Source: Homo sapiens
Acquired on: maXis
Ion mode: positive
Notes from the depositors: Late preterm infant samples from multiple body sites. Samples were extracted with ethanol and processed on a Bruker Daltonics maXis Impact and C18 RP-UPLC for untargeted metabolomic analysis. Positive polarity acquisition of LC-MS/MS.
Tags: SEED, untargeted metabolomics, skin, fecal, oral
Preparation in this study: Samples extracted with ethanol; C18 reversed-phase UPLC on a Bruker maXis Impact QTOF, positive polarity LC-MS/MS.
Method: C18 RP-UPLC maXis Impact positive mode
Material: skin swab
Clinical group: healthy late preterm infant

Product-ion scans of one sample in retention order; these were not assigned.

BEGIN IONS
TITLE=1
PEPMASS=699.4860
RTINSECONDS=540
117.091 16
137.101 9
157.104 10
175.137 24
186.128 13
337.110 13
349.182 14
389.259 21
447.306 11
459.327 31
621.424 10
696.466 29
697.475 18
697.542 12
697.966 15
699.485 999
END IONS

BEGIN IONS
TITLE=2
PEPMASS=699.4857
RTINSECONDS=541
115.075 9
117.090 30
175.132 12
337.110 15
338.118 9
349.178 10
384.330 15
401.354 10
447.298 17
505.339 19
563.385 9
621.422 8
665.610 9
696.461 9
697.477 17
697.959 9
699.487 999
END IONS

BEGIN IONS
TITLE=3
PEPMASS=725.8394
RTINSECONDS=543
298.315 50
380.249 72
409.273 82
438.292 43
448.307 42
467.327 47
554.379 45
723.423 59
723.515 95
723.611 999
725.833 841
END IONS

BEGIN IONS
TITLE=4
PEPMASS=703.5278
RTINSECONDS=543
105.072 34
108.089 29
117.092 64
131.088 41
175.131 29
337.111 26
349.190 28
355.304 99
356.314 37
365.142 288
366.145 45
367.308 36
384.332 999
385.337 221
386.340 65
401.358 496
402.361 111
403.363 23
665.606 269
666.611 140
667.616 49
699.485 37
699.988 514
700.489 313
700.993 110
701.433 24
701.527 154
703.533 63
END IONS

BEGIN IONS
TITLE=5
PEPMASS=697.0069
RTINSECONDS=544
117.092 55
227.134 46
331.221 52
337.104 38
355.306 70
367.307 46
384.332 999
385.337 48
389.255 39
401.360 569
447.305 65
563.395 38
621.442 57
665.608 202
666.615 46
693.462 133
694.482 76
695.471 66
END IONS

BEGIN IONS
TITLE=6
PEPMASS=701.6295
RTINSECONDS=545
99.083 28
105.072 36
117.073 23
117.091 36
131.087 65
349.191 38
355.305 46
365.145 54
367.311 26
384.332 656
385.333 149
386.340 20
401.359 391
402.363 100
665.609 216
666.607 105
667.609 35
698.479 422
698.981 365
699.484 999
699.906 23
699.988 730
END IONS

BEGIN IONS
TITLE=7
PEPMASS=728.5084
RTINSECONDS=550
117.094 24
175.137 15
186.125 12
233.176 15
389.255 22
447.299 19
505.339 21
563.386 20
679.461 12
724.987 26
725.357 12
725.503 310
725.614 13
725.838 369
726.173 337
726.508 125
726.842 59
728.507 999
END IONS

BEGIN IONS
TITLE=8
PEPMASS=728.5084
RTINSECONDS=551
117.092 13
157.102 7
175.138 8
186.125 14
233.181 11
331.217 10
365.141 7
389.257 12
429.311 7
447.303 21
505.337 7
563.388 12
621.424 8
679.468 13
725.505 228
725.842 230
725.977 8
726.089 14
726.174 178
726.508 94
726.844 21
728.507 999
END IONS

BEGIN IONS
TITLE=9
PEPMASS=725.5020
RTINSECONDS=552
117.094 120
157.104 65
175.134 94
186.128 80
233.174 72
260.238 40
273.195 54
314.206 45
389.261 50
438.292 66
447.290 83
467.310 67
505.340 93
525.352 85
526.366 58
563.381 100
621.426 106
667.338 62
679.470 72
723.411 197
725.507 999
END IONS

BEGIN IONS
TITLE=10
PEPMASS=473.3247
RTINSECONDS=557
106.053 45
147.116 28
249.071 244
251.047 53
305.135 523
306.080 26
306.133 76
307.111 44
361.120 28
361.198 999
362.200 280
363.201 44
417.263 175
418.261 72
471.336 34
END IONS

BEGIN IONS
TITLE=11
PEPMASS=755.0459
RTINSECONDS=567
117.092 481
331.210 312
337.112 365
387.237 295
389.254 561
445.231 259
447.302 999
505.340 521
563.384 461
621.428 511
679.470 471
751.527 515
752.533 352
END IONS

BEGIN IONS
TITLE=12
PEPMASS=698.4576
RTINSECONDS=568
189.110 44
227.132 70
262.244 43
337.116 32
384.329 91
397.229 53
415.243 59
511.407 42
675.455 65
675.961 52
681.501 40
695.428 32
695.538 38
698.457 999
END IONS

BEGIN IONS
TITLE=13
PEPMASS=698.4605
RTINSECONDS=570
227.132 64
415.243 39
675.953 54
698.457 999
END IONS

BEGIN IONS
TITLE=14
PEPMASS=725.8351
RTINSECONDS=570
87.048 56
108.083 36
117.092 104
157.117 47
175.134 160
233.186 42
447.298 58
505.335 43
621.427 43
679.465 44
725.836 999
END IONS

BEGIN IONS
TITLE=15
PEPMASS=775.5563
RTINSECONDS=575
99.081 209
115.078 430
117.093 873
157.106 458
157.123 364
175.135 615
186.126 440
233.176 411
313.202 194
331.213 315
371.245 174
387.239 178
389.255 839
390.260 273
445.284 194
447.297 999
448.298 357
503.324 157
505.341 973
506.343 339
563.384 805
564.386 164
621.426 847
622.427 251
679.467 567
680.466 260
735.500 151
737.512 561
END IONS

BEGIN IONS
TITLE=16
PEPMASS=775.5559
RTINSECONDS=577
99.083 218
115.076 367
117.093 738
157.109 232
157.124 271
175.134 492
186.126 439
233.174 227
313.202 255
331.214 348
371.243 206
387.238 196
389.255 844
390.260 174
445.279 189
447.297 927
448.299 290
503.327 228
505.340 999
561.365 242
563.381 748
564.391 186
621.424 633
622.428 241
679.467 716
680.473 263
737.510 436
738.517 170
END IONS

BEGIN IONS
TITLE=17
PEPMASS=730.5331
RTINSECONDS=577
87.044 33
101.097 40
115.073 71
117.091 104
137.107 98
157.123 36
166.128 79
175.132 102
186.128 29
215.143 31
313.207 29
389.256 39
447.300 47
505.342 71
563.383 56
621.410 31
679.463 28
704.478 69
704.979 57
726.852 58
727.479 999
727.978 787
728.482 353
728.989 125
END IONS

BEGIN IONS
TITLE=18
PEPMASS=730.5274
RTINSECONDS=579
87.046 34
108.088 187
115.078 128
117.091 149
137.108 91
157.125 62
166.131 54
175.132 136
177.122 45
186.124 53
233.176 71
331.214 56
371.243 34
389.254 48
429.277 44
447.294 79
505.346 60
563.379 87
564.385 46
621.431 33
704.970 38
705.478 34
726.859 52
727.478 999
727.979 711
728.479 314
728.990 122
END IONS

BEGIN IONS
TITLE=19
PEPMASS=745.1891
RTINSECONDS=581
409.264 34
447.293 38
496.337 31
496.834 34
525.352 34
558.018 37
621.420 35
664.044 35
679.469 32
741.593 38
743.546 36
743.579 42
745.184 999
END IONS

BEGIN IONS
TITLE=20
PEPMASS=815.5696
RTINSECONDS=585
175.135 21
337.106 17
447.294 30
505.336 17
621.422 20
634.586 30
815.569 999
END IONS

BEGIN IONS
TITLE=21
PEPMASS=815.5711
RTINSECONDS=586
117.091 17
157.126 10
175.133 28
337.109 14
389.245 10
447.295 21
505.336 11
563.383 15
621.427 10
679.467 12
815.568 999
END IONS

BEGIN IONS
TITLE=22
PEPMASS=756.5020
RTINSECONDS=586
99.083 39
417.252 44
733.500 58
756.499 999
END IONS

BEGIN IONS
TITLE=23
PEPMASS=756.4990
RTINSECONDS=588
87.047 50
733.497 74
756.500 999
END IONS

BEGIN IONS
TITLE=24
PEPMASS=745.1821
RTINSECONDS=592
87.045 19
117.094 24
157.106 17
232.118 30
337.110 20
351.231 22
371.246 20
380.247 22
389.253 20
409.267 39
409.769 24
438.285 34
447.298 46
467.817 22
496.338 41
525.354 20
554.370 25
563.366 17
621.419 18
737.502 29
745.185 999
END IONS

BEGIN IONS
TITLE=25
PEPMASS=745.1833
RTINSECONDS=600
117.093 30
175.135 27
233.235 32
245.230 24
250.255 64
262.256 575
263.260 117
264.268 38
280.266 47
300.296 40
380.254 24
389.252 33
438.293 40
467.312 45
496.332 39
532.517 45
544.513 127
545.514 82
546.526 50
562.524 79
563.530 49
621.416 28
679.460 27
724.575 70
725.587 43
737.504 27
738.508 24
745.184 999
END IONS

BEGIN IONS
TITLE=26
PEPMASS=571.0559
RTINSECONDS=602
156.106 78
204.094 35
233.119 42
249.068 35
337.105 46
447.299 43
505.330 36
568.495 103
569.484 62
571.057 999
END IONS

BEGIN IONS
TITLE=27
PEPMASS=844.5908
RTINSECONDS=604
157.104 32
186.125 32
563.385 30
621.422 37
680.450 23
844.588 999
END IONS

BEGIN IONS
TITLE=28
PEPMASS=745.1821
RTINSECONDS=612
99.083 22
108.086 38
117.095 58
157.104 27
157.123 27
175.136 65
233.176 47
380.246 45
389.250 30
438.285 22
467.313 49
554.882 22
621.417 26
664.053 29
679.456 23
738.518 26
745.182 999
END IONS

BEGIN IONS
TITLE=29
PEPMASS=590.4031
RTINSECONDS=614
155.052 17
175.069 23
333.206 21
539.281 19
563.385 21
587.553 18
590.401 999
END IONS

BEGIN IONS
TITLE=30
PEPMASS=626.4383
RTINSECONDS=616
477.001 23
477.996 25
478.996 35
540.014 29
541.013 89
559.025 27
622.035 37
623.036 999
623.383 31
624.038 257
626.435 120
END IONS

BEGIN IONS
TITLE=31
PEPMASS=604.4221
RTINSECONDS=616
133.085 38
365.132 25
604.420 999
END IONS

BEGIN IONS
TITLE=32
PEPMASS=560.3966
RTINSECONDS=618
87.046 25
89.062 28
133.083 44
515.321 23
560.393 999
END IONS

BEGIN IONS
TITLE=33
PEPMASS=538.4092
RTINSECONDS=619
73.033 237
89.062 340
102.069 201
117.094 183
133.086 422
282.284 483
318.792 261
319.802 304
336.803 909
337.798 228
354.812 567
381.802 999
397.806 176
408.794 179
415.811 342
426.801 804
427.797 243
444.813 310
471.805 259
489.816 282
535.331 558
536.320 293
END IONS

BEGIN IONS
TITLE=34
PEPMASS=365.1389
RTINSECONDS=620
88.075 146
365.138 999
END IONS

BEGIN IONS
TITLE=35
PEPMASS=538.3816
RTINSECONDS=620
89.062 51
133.089 56
144.077 50
226.891 41
282.283 67
291.805 42
318.796 155
336.804 163
337.808 48
343.821 46
354.814 100
363.785 37
381.801 237
383.805 42
399.817 49
408.787 81
415.810 49
426.801 199
427.795 56
444.807 89
471.801 37
489.812 98
535.331 144
536.327 70
538.381 999
END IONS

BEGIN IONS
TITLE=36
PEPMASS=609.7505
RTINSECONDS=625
117.092 15
155.080 12
174.074 23
203.093 17
232.116 13
233.115 22
371.246 12
389.253 24
409.281 15
438.794 12
447.290 17
467.307 18
496.838 14
505.341 12
563.380 16
609.750 999
END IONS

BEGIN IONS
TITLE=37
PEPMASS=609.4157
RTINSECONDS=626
117.091 13
155.060 14
155.081 29
174.075 35
203.093 16
233.114 33
331.213 13
365.144 15
371.239 14
389.251 15
409.257 13
409.761 14
438.279 12
447.297 42
448.299 13
505.349 16
563.383 38
609.414 999
END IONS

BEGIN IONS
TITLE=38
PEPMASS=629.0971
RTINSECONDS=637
117.094 19
174.073 15
203.094 18
232.114 22
233.180 15
249.063 17
268.881 18
380.256 24
389.255 29
409.273 24
409.775 16
438.288 15
447.299 25
505.332 15
621.424 30
629.096 999
END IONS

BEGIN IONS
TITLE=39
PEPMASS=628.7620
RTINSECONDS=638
115.080 15
117.092 14
155.079 17
174.072 18
175.071 15
186.131 12
203.094 15
232.116 25
233.114 13
244.171 11
262.133 14
317.180 12
331.206 13
351.226 13
371.243 12
380.247 17
389.255 18
409.268 22
409.769 12
438.295 11
447.298 30
496.334 12
505.343 25
554.375 18
563.370 14
621.427 24
625.504 17
628.764 999
END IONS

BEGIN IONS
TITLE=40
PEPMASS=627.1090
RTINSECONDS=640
117.092 64
155.080 69
174.073 32
186.128 59
203.093 48
204.094 32
232.112 69
233.109 41
351.229 42
371.245 41
389.254 82
409.268 71
409.769 36
438.795 64
447.291 68
478.000 32
496.327 40
505.339 51
506.338 46
525.352 48
540.008 39
542.013 117
563.377 78
621.430 44
623.033 101
624.039 999
624.391 75
625.037 138
END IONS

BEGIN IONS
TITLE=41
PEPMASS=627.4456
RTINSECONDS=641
99.081 47
115.075 46
117.091 41
157.103 38
174.073 63
203.091 72
204.094 42
232.117 43
351.228 56
389.250 89
409.269 65
438.292 87
438.789 53
447.296 117
448.292 48
467.309 72
496.326 57
505.344 82
525.864 43
542.021 65
560.027 47
563.380 99
564.386 45
621.421 99
624.037 999
624.387 122
625.044 163
625.305 50
END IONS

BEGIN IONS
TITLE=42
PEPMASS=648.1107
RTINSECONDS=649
115.077 23
174.072 30
186.127 30
203.094 28
249.066 22
337.107 292
338.112 48
389.247 32
409.272 52
438.796 28
447.292 50
467.313 23
496.334 49
505.337 36
525.349 29
563.389 23
648.109 999
END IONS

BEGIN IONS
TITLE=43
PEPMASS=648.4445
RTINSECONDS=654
117.092 17
157.103 11
175.072 12
175.136 13
186.126 10
313.198 19
337.107 122
338.111 18
371.242 17
380.256 13
380.743 11
389.256 23
409.271 26
409.774 12
429.290 11
438.294 27
438.791 11
447.299 37
467.308 34
496.333 17
496.833 17
505.342 21
506.338 13
563.377 16
564.377 10
621.424 21
622.432 13
648.444 999
END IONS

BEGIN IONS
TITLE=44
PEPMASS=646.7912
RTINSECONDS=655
117.090 360
157.101 395
174.074 300
175.074 332
203.096 458
233.178 438
249.064 304
261.133 916
290.158 297
331.211 408
337.108 999
371.245 380
380.249 463
389.252 830
408.261 287
409.265 657
409.769 337
438.289 604
438.794 398
447.293 808
467.312 624
467.815 435
496.330 395
505.340 664
525.354 435
554.873 289
563.384 682
621.418 881
END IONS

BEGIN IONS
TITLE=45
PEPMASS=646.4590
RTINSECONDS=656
117.091 322
186.126 281
203.093 506
215.145 242
232.118 579
261.134 249
313.203 342
331.210 340
337.104 549
351.229 348
351.723 298
380.247 685
389.254 634
409.267 415
409.772 448
438.290 513
438.797 300
447.294 999
466.303 272
467.311 757
467.812 309
496.332 411
496.825 294
505.337 579
525.351 298
525.854 311
563.380 813
621.415 566
END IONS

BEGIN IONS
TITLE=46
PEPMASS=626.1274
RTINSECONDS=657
477.994 21
478.993 28
540.009 39
541.012 82
559.024 27
622.031 110
623.035 999
623.377 33
624.036 230
END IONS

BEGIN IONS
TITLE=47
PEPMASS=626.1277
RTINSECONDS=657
393.973 22
476.998 21
477.992 21
478.998 36
540.013 35
541.011 114
559.021 33
622.032 90
623.036 999
623.377 37
624.038 194
END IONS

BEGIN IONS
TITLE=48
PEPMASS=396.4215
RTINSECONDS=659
109.101 54
396.422 999
END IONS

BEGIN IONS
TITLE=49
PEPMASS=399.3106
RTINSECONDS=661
109.101 52
133.973 75
396.419 540
397.426 255
399.310 999
END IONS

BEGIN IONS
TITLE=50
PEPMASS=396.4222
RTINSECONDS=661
107.088 52
396.424 999
END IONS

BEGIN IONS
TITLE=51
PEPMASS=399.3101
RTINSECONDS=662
83.088 59
115.964 71
396.425 300
397.391 50
397.425 194
399.310 999
END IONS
